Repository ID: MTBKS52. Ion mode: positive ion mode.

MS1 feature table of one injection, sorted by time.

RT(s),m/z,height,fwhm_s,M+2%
236,627.160,5.2e1,4,-
236,754.067,2.2e1,4,-
236,447.096,5.2e1,3,-
236,333.040,3.3e1,4,-
236,545.041,3.3e1,4,-
236,969.631,1.9e1,3,-
237,633.140,5.0e1,4,-
237,349.140,2.2e1,7,-
237,681.166,3.3e1,3,-
238,640.271,5.6e1,4,-
238,325.137,4.6e1,3,-
238,727.202,4.6e1,4,-
239,186.957,3.4e1,7,-
239,355.074,2.1e1,5,-
239,115.963,1.5e1,4,-
240,158.963,7.3e1,18,-
240,597.162,5.4e1,3,-
240,765.360,2.6e1,3,-
241,209.154,6.7e1,3,-
241,207.138,3.0e1,3,-
242,417.233,1.8e1,3,-
243,272.113,6.5e1,2,-
243,665.073,3.1e1,5,-
244,957.125,6.7e1,4,-
244,154.998,2.8e1,4,-
245,481.977,2.3e1,3,-
246,640.264,2.1e1,4,-
247,840.086,6.7e1,3,-
247,951.126,5.2e1,2,-
247,950.113,4.6e1,3,-
247,329.061,3.4e1,3,-
247,465.106,2.2e1,4,-
247,843.065,1.9e1,4,-
247,842.073,1.7e1,5,-
248,169.047,3.1e1,3,-
249,691.647,2.3e1,4,-
249,330.549,4.3e1,4,-
249,957.134,3.9e1,4,-
249,956.127,3.5e1,2,-
250,592.111,8.2e1,2,-
250,1694.449,7.1e1,3,-
250,1184.219,4.8e1,3,-
250,1748.366,3.7e1,2,-
250,565.703,3.5e1,3,-
250,619.563,1.5e1,4,-
250,593.118,5.4e1,3,-
250,591.611,4.6e1,3,-
250,569.163,3.3e1,4,-
250,445.106,3.2e1,4,-
250,303.136,2.0e1,5,-
251,319.118,1.9e1,3,-
252,159.101,3.7e1,5,-
252,199.059,2.9e1,3,-
252,581.143,2.3e1,5,-
252,433.105,2.0e1,3,-
252,201.007,1.9e1,5,-
253,102.093,2.5e1,7,-
253,373.242,1.6e1,2,-
253,115.966,1.6e1,11,-
254,113.966,6.6e1,4,-
255,237.191,6.5e1,4,-
255,332.116,3.5e1,3,-
256,168.063,3.1e1,3,-
257,325.042,2.8e1,7,-
257,597.409,8.1e1,3,-
257,597.894,6.5e1,3,-
258,1836.383,6.2e1,4,-
258,653.078,2.5e1,4,-
258,617.144,6.4e1,6,-
258,633.120,4.4e1,6,-
258,529.040,3.9e1,6,-
258,918.390,1.8e1,3,-
258,1241.222,1.8e1,3,-
258,531.045,1.6e1,2,-
259,648.566,2.7e1,5,-
259,279.168,6.5e1,3,-
260,666.204,4.9e1,4,-
260,787.218,4.8e1,4,-
261,611.163,5.9e1,6,-
261,111.985,2.2e1,6,-
261,209.077,1.8e1,5,-
261,111.018,5.5e1,4,-
261,112.017,1.8e1,3,-
262,239.122,3.1e1,4,-
262,154.997,2.2e1,5,-
262,741.195,6.3e1,2,-
263,355.095,2.4e1,3,-
263,309.103,1.6e1,2,-
263,197.082,7.4e1,3,-
263,518.219,7.3e1,3,-
263,810.112,7.2e1,2,-
263,105.034,6.7e1,3,-
264,771.206,6.7e1,2,-
264,1543.385,3.8e1,2,-
264,1382.374,3.3e1,2,-
265,1249.335,7.6e1,3,-
265,626.428,6.7e1,3,-
265,373.246,4.3e1,3,-
265,840.117,4.0e1,6,-
265,651.628,3.4e1,3,-
265,1466.296,2.6e1,3,-
265,1929.445,2.2e1,3,-
266,1464.288,4.5e1,4,-
266,624.153,4.4e1,4,-
266,801.193,4.2e1,5,-
266,663.134,2.4e1,4,-
266,649.142,1.8e1,2,-
266,219.098,4.3e1,4,-
266,801.165,3.3e1,5,-
267,559.052,3.2e1,5,-
267,177.051,1.7e1,6,-
267,804.093,6.4e1,4,-
267,577.160,3.0e1,7,-
267,805.084,2.8e1,4,-
268,339.061,2.4e1,3,-
268,918.351,1.6e1,5,-
268,209.083,2.9e1,6,-
269,209.077,2.3e1,4,-
269,496.223,7.4e1,4,-
269,111.017,4.1e1,6,-
269,154.999,3.6e1,4,-
269,612.160,2.2e1,4,-
269,578.146,1.9e1,6,-
270,235.181,2.3e1,9,-
270,537.221,1.9e1,4,-
270,536.227,7.4e1,4,-
271,130.966,5.4e1,25,-
271,771.202,5.3e1,3,-
271,285.172,5.2e1,3,-
271,803.227,1.8e1,3,-
271,653.138,8.2e1,5,-
271,593.149,4.6e1,6,-
271,654.132,2.5e1,4,-
271,112.017,2.4e1,9,-
272,682.138,5.3e1,3,-
273,415.104,6.5e1,3,-
274,637.174,3.4e1,4,-
275,154.994,3.5e1,6,-
276,143.119,2.0e1,4,-
276,128.951,5.1e1,29,-
276,682.247,1.6e1,3,-
277,515.140,2.6e1,3,-
277,110.016,1.6e1,8,-
277,680.196,3.8e1,3,-
277,112.014,2.4e1,4,-
277,725.231,1.8e1,5,-
277,267.160,1.8e1,8,-
278,163.133,8.1e1,3,-
278,356.229,5.2e1,4,-
278,107.069,2.4e1,3,-
278,767.153,7.1e1,4,-
278,647.315,2.1e1,2,-
279,669.166,8.3e1,3,-
279,137.059,5.9e1,4,-
279,559.167,4.0e1,4,-
279,500.260,3.6e1,3,-
280,789.211,4.4e1,4,-
281,596.159,4.9e1,3,-
281,289.988,4.3e1,3,-
281,376.008,2.0e1,3,-
282,165.055,7.8e1,3,-
282,546.133,2.3e1,4,-
282,344.255,2.2e1,3,-
282,895.057,2.0e1,2,-
282,423.130,1.9e1,4,-
283,565.153,2.4e1,3,-
283,371.144,2.1e1,3,-
285,596.163,4.1e1,7,-
285,154.998,2.4e1,4,-
285,698.732,3.9e1,4,-
285,115.969,1.8e1,8,-
286,408.175,3.7e1,3,-
286,111.982,2.1e1,9,-
286,843.190,2.0e1,3,-
286,866.457,1.5e1,4,-
286,479.122,4.5e1,3,-
287,626.284,3.5e1,3,-
287,803.215,2.6e1,4,-
287,182.978,2.1e1,8,-
287,142.962,1.7e1,4,-
288,285.170,6.5e1,3,-
288,596.175,3.3e1,7,-
289,707.218,6.8e1,3,-
290,758.353,5.0e1,3,-
290,207.064,3.8e1,4,-
290,552.218,2.3e1,3,-
290,375.007,6.6e1,3,-
290,165.056,4.3e1,4,-
290,857.139,2.7e1,3,-
291,800.219,7.2e1,3,-
291,428.071,4.7e1,3,-
291,823.210,3.6e1,3,-
291,1135.196,3.4e1,3,-
291,801.479,2.9e1,3,-
291,1602.447,8.3e1,2,-
291,1293.351,5.7e1,3,-
291,1624.334,3.2e1,3,-
292,800.199,5.5e1,4,-
292,1511.412,4.3e1,4,-
292,1264.342,5.7e1,4,-
292,1564.346,4.2e1,3,-
292,795.113,4.1e1,4,-
293,1263.355,8.1e1,4,-
293,771.853,6.1e1,4,-
293,1565.319,4.1e1,2,-
293,786.187,2.6e1,4,-
293,211.134,2.6e1,6,-
293,783.169,2.3e1,4,-
293,824.641,1.8e1,4,-
293,1594.323,7.9e1,3,-
293,798.171,5.5e1,4,-
293,785.201,3.7e1,3,-
293,414.067,2.8e1,3,-
294,648.083,6.1e1,3,-
294,772.613,5.8e1,3,-
294,793.202,4.9e1,3,-
294,827.149,4.5e1,4,-
294,769.199,2.1e1,4,-
294,386.133,3.2e1,5,-
294,155.000,3.2e1,5,-
294,479.110,1.8e1,4,-
295,607.169,3.0e1,3,-
296,463.121,7.7e1,3,-
296,596.274,6.6e1,3,-
297,207.065,6.0e1,2,-
297,677.208,5.8e1,2,-
297,182.983,2.2e1,5,-
297,115.966,2.0e1,9,-
297,110.019,1.7e1,5,-
297,394.205,1.6e1,3,-
298,581.148,5.7e1,3,-
298,115.968,1.7e1,7,-
298,495.130,5.7e1,4,-
298,331.157,4.0e1,3,-
299,182.188,6.5e1,3,-
299,624.283,5.1e1,9,-
299,128.954,4.5e1,6,-
299,155.003,2.6e1,5,-
300,285.173,7.0e1,4,-
300,130.966,5.0e1,8,-
301,438.105,7.7e1,2,-
302,437.147,3.4e1,4,-
302,534.213,3.0e1,3,-
302,531.165,1.5e1,3,-
302,595.282,3.4e1,4,-
302,734.120,2.9e1,3,-
303,493.126,3.9e1,6,-
303,773.192,1.7e1,7,-
303,596.276,5.6e1,6,-
304,559.180,7.3e1,2,-
304,611.178,2.3e1,5,-
304,463.126,1.6e1,4,-
304,111.982,2.4e1,5,-
306,128.952,4.8e1,15,-
306,163.063,2.9e1,4,-
306,479.116,2.5e1,4,-
307,177.056,3.2e1,5,-
307,834.209,2.8e1,2,-
307,127.042,1.7e1,3,-
307,756.198,1.6e1,5,-
307,358.261,2.9e1,4,-
308,795.112,2.5e1,4,-
308,115.965,2.0e1,5,-
309,595.280,3.2e1,3,-
309,133.102,1.6e1,3,-
309,553.257,2.1e1,5,-
309,112.012,1.8e1,5,-
310,393.202,4.8e1,3,-
310,130.967,6.3e1,29,-
310,639.184,5.4e1,5,-
310,186.955,3.7e1,6,-
311,799.159,3.6e1,4,-
311,112.016,2.8e1,12,-
311,111.981,2.5e1,4,-
311,825.147,2.0e1,4,-
311,139.981,1.7e1,4,-
312,537.242,1.6e1,7,-
312,607.166,3.6e1,4,-
312,655.170,2.8e1,2,-
313,341.137,2.7e1,3,-
313,357.133,4.6e1,2,-
313,509.137,2.6e1,3,-
314,209.151,7.2e1,3,-
314,115.966,2.0e1,7,-
314,263.972,5.0e1,2,-
314,550.238,3.9e1,4,-
314,743.247,3.5e1,2,-
314,449.103,1.8e1,3,-
315,401.158,6.5e1,4,-
315,105.033,5.7e1,3,-
315,772.202,4.4e1,5,-
316,169.977,2.2e1,4,-
317,829.168,4.9e1,4,-
317,589.076,4.1e1,2,-
318,731.252,2.3e1,3,-
318,1101.308,1.6e1,4,-
318,757.199,7.8e1,4,17
318,592.055,6.9e1,3,-
318,354.091,6.6e1,3,-
319,523.241,3.4e1,5,-
319,495.637,1.9e1,2,-
320,536.264,2.5e1,4,-
320,584.383,4.9e1,3,-
320,102.093,2.4e1,5,-
321,351.071,6.1e1,3,-
321,149.133,5.9e1,3,-
321,267.064,3.6e1,3,-
322,102.091,2.9e1,30,-
322,159.117,2.8e1,3,-
322,595.161,2.5e1,6,-
323,520.232,7.7e1,8,-
324,835.258,5.6e1,3,-
324,128.951,5.5e1,8,-
324,285.168,3.7e1,3,-
324,837.261,3.2e1,4,-
324,186.957,3.9e1,13,-
325,521.228,3.0e1,7,-
326,721.062,6.5e1,3,-
326,139.981,1.9e1,6,-
327,182.982,2.8e1,9,-
328,112.017,2.5e1,3,-
328,211.097,1.7e1,3,-
328,491.118,7.0e1,2,-
328,111.985,2.8e1,8,-
328,419.144,1.5e1,3,-
329,509.139,4.8e1,2,-
329,154.997,3.4e1,7,-
329,847.223,3.1e1,3,-
331,829.203,2.1e1,4,-
331,830.187,2.0e1,3,-
331,771.204,6.8e1,5,-
331,479.122,2.1e1,5,-
332,680.185,3.4e1,5,-
332,714.198,4.2e1,4,-
332,182.978,2.9e1,7,-
332,681.214,2.5e1,4,-
332,267.156,2.4e1,4,-
333,609.267,2.2e1,3,-
333,715.193,6.9e1,3,-
333,114.972,1.7e1,4,-
334,835.259,4.4e1,3,-
334,593.262,1.8e1,5,-
335,169.979,2.0e1,4,-
335,451.143,1.7e1,4,-
336,115.965,2.0e1,11,-
336,110.017,1.8e1,24,-
337,130.967,5.5e1,29,-
338,468.234,5.9e1,4,-
338,491.116,2.9e1,3,-
338,401.155,2.4e1,4,-
338,492.118,2.0e1,4,-
338,494.140,1.9e1,3,-
339,787.214,2.2e1,3,-
339,520.239,1.6e1,5,-
339,997.292,3.5e1,2,-
339,115.962,1.5e1,5,-
340,128.950,5.5e1,6,-
340,551.134,2.9e1,3,-
340,112.015,2.6e1,13,-
341,419.154,3.2e1,4,-
341,115.965,2.5e1,6,-
341,169.975,1.7e1,8,-
342,568.163,4.7e1,3,-
342,102.091,2.7e1,26,-
343,692.205,6.8e1,4,-
343,821.282,6.6e1,3,-
344,711.189,2.3e1,3,-
344,391.180,1.7e1,4,-
345,285.172,5.3e1,4,-
345,769.201,4.5e1,4,-
345,201.008,1.9e1,5,-
345,111.978,1.8e1,5,-
345,890.565,1.6e1,5,-
345,169.981,1.6e1,7,-
346,549.117,4.4e1,4,-
347,330.073,5.1e1,4,-
348,613.304,3.9e1,3,-
348,271.192,7.6e1,3,-
348,595.292,3.3e1,3,-
348,433.246,3.2e1,2,-
348,497.195,2.8e1,2,-
349,873.757,2.3e1,4,-
349,1572.571,1.8e1,6,-
350,219.101,4.4e1,3,-
350,759.203,3.0e1,4,-
350,111.983,2.6e1,8,-
352,725.239,2.1e1,4,-
352,227.025,4.2e1,3,-
353,100.507,1.8e1,25,-
354,121.028,4.2e1,3,-
354,186.961,2.9e1,3,-
354,1209.353,2.6e1,5,-
354,233.984,4.5e1,3,-
355,237.958,7.3e1,4,-
355,831.230,3.9e1,5,-
355,182.980,2.4e1,4,-
355,719.130,1.9e1,3,-
355,707.219,1.6e1,6,-
356,102.089,2.5e1,6,-
356,689.202,6.8e1,3,-
